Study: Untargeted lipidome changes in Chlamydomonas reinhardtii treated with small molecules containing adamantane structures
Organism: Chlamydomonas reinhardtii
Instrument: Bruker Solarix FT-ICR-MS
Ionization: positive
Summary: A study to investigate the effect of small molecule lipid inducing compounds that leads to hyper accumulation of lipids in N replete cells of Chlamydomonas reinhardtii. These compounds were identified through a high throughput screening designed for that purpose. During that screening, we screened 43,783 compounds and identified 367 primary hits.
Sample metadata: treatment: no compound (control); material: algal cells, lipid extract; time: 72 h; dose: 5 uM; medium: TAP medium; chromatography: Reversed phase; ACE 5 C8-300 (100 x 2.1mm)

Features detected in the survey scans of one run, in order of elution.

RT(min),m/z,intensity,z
21.96,791.528,3.3e6,-
21.96,1945.136,3.0e6,-
21.96,1584.969,2.3e6,-
21.96,1685.014,2.3e6,-
21.96,647.776,1.9e6,-
21.96,905.512,1.9e6,-
21.98,740.463,2.5e6,-
21.99,928.531,3.5e6,1
21.99,740.493,2.4e6,1
21.99,395.262,2.3e6,-
22.00,1512.800,4.2e6,1
22.00,647.287,2.4e6,-
22.00,646.818,2.0e6,-
22.03,1583.834,2.1e6,-
22.04,647.835,1.8e6,-
22.05,798.505,5.7e6,1
22.06,954.411,6.3e6,1
22.08,477.259,2.4e6,2
22.08,1703.837,1.9e6,-
22.09,954.482,4.9e6,-
22.09,766.375,3.9e6,-
22.09,766.619,2.3e6,-
22.09,771.443,1.8e6,1
22.11,1703.037,2.7e6,1
22.11,588.442,2.0e6,1
22.12,768.469,3.8e6,-
22.12,255.502,2.8e6,3
22.12,1517.831,2.5e6,-
22.12,255.510,1.7e6,3
22.13,587.424,5.8e6,1
22.13,757.407,3.2e6,2
22.14,1514.726,5.4e6,1
22.14,1940.897,4.8e6,-
22.14,587.390,2.4e6,1
22.15,587.438,4.5e6,-
22.16,798.491,6.1e6,1
22.16,1945.152,2.9e6,-
22.16,766.641,2.2e6,-
22.18,798.445,5.8e6,1
22.18,399.260,3.1e6,1
22.18,2258.264,2.4e6,-
22.18,646.802,1.8e6,-
22.18,2257.299,1.7e6,-
22.19,799.572,3.2e6,-
22.20,1508.515,5.6e6,1
22.23,1940.941,4.7e6,-
22.23,762.480,2.6e6,1
22.23,2251.243,2.0e6,-
22.24,571.443,7.5e6,1
22.24,1936.748,5.6e6,-
22.24,743.420,3.9e6,1
22.24,743.447,3.4e6,-
22.24,700.453,2.5e6,1
22.24,743.362,1.8e6,1
22.25,571.429,7.3e6,1
22.25,1503.488,5.1e6,1
22.25,380.225,4.6e6,2
22.25,571.399,4.5e6,1
22.25,743.468,2.5e6,-
22.26,1502.485,5.9e6,3
22.26,1485.894,2.8e6,1
22.26,700.474,2.6e6,1
22.26,793.510,2.5e6,-
22.26,2245.227,1.7e6,1
22.28,380.242,2.1e6,1
22.28,285.719,2.0e6,2
22.28,744.451,1.7e6,-
22.29,647.375,2.8e6,-
22.31,784.483,2.4e6,-
22.32,762.438,1.8e6,-
22.32,1510.780,1.8e6,-
22.33,1649.800,2.0e6,1
22.34,1673.010,7.5e6,1
22.34,1508.781,3.0e6,-
22.34,1672.465,3.0e6,1
22.34,1673.796,2.7e6,-
22.35,904.465,4.8e6,-
22.35,930.328,3.9e6,-
22.35,920.534,2.7e6,-
22.36,1940.974,4.6e6,-
22.37,1650.919,4.6e6,-
22.37,904.579,1.8e6,1
22.40,1843.095,6.1e6,1
22.41,1651.924,4.0e6,-
22.41,919.498,3.7e6,-
22.41,310.186,3.7e6,3
22.41,1649.919,3.6e6,-
22.41,919.533,3.4e6,-
22.41,919.442,2.7e6,1
22.41,1842.433,2.1e6,1
22.41,891.542,2.1e6,1
22.41,919.368,1.9e6,-
22.41,232.644,1.8e6,-
22.42,810.493,3.3e6,-
22.42,1104.531,2.0e6,1
22.42,310.194,1.8e6,3
22.43,911.483,7.3e6,1
22.43,810.520,3.7e6,-
22.43,1678.494,3.6e6,1
22.43,1706.058,3.2e6,1
22.43,232.648,1.8e6,-
22.43,905.390,1.7e6,-
22.44,910.344,7.7e6,1
22.44,454.725,3.6e6,2
22.44,310.201,3.3e6,3
22.44,930.288,2.4e6,-
22.44,769.545,2.0e6,-
22.44,647.740,1.8e6,-
22.44,936.546,1.7e6,-
22.45,740.489,3.3e6,1
22.45,454.744,2.3e6,2
22.45,396.277,2.2e6,2
22.46,903.380,7.9e6,1
22.46,1678.788,4.0e6,1
22.46,1705.051,3.4e6,-
22.46,1681.950,3.1e6,-
22.46,1103.526,3.0e6,-
22.46,647.318,2.2e6,-
22.46,1684.987,1.9e6,1
22.46,810.447,1.8e6,-
22.46,1819.358,1.7e6,1
22.47,740.515,4.8e6,1
22.47,956.506,3.3e6,-
22.47,1823.021,2.8e6,-
22.47,912.428,2.2e6,-
22.47,396.270,2.0e6,2
22.47,785.548,1.9e6,-
22.49,396.248,5.9e6,2
22.49,1488.981,3.0e6,1
22.49,1489.877,1.7e6,-
22.50,911.510,7.9e6,1
22.50,956.601,4.8e6,1
22.50,1635.984,3.6e6,1
22.50,451.738,3.3e6,2
22.50,1682.965,2.6e6,1
22.50,807.529,2.5e6,-
22.50,771.488,2.5e6,1
22.50,1820.682,2.2e6,3
22.50,363.262,2.2e6,-
22.51,1540.833,3.5e6,1
22.51,905.455,3.0e6,-
22.51,1818.958,3.0e6,-
22.51,383.300,2.4e6,2
22.51,935.562,1.9e6,-
22.52,905.548,3.8e6,1
22.52,1817.628,1.9e6,-
22.52,1488.882,1.8e6,-
22.53,836.531,6.0e6,1
22.53,836.457,2.9e6,1
22.53,1945.185,2.9e6,-
22.53,836.398,2.2e6,1
22.54,904.453,6.8e6,-
22.54,383.254,6.6e6,2
22.54,647.261,2.8e6,-
22.54,1584.990,2.3e6,1
22.54,255.513,2.3e6,-
22.54,647.729,2.2e6,-
22.54,646.794,2.1e6,-
22.54,1490.994,2.0e6,-
22.55,1519.942,5.9e6,1
22.55,1817.958,5.2e6,-
22.55,255.510,3.1e6,3
22.55,1194.644,1.9e6,1
22.56,1194.774,7.7e6,1
22.56,1633.976,5.9e6,1
22.56,1194.705,4.0e6,1
22.56,807.555,3.9e6,1
22.56,1634.855,3.0e6,-
22.56,1515.230,1.9e6,1
22.57,363.237,5.6e6,2
22.57,255.503,4.1e6,3
22.57,757.510,3.0e6,2
22.57,771.445,2.5e6,-
22.57,771.467,2.5e6,1
22.57,191.630,2.2e6,-
22.57,255.519,2.1e6,3
22.57,587.428,1.9e6,1
22.57,1194.496,1.8e6,1
22.57,191.634,1.7e6,-
22.59,1655.700,6.4e6,1
22.59,1521.954,3.3e6,-
22.59,454.737,3.0e6,-
22.59,587.458,2.9e6,1
22.59,757.407,2.2e6,2
22.59,1519.766,1.9e6,1
22.59,807.427,1.9e6,1
22.60,1655.415,5.6e6,1
22.60,1517.829,4.3e6,-
22.60,1659.848,4.1e6,-
22.60,383.290,3.8e6,-
22.60,784.543,3.6e6,-
22.60,302.823,2.2e6,-
22.60,302.497,2.1e6,3
22.60,807.482,2.0e6,1
22.60,226.875,1.9e6,-
22.61,1632.971,5.0e6,-
22.61,647.699,2.0e6,-
22.62,1528.980,3.8e6,1
22.62,793.517,2.7e6,-
22.62,1632.838,2.7e6,-
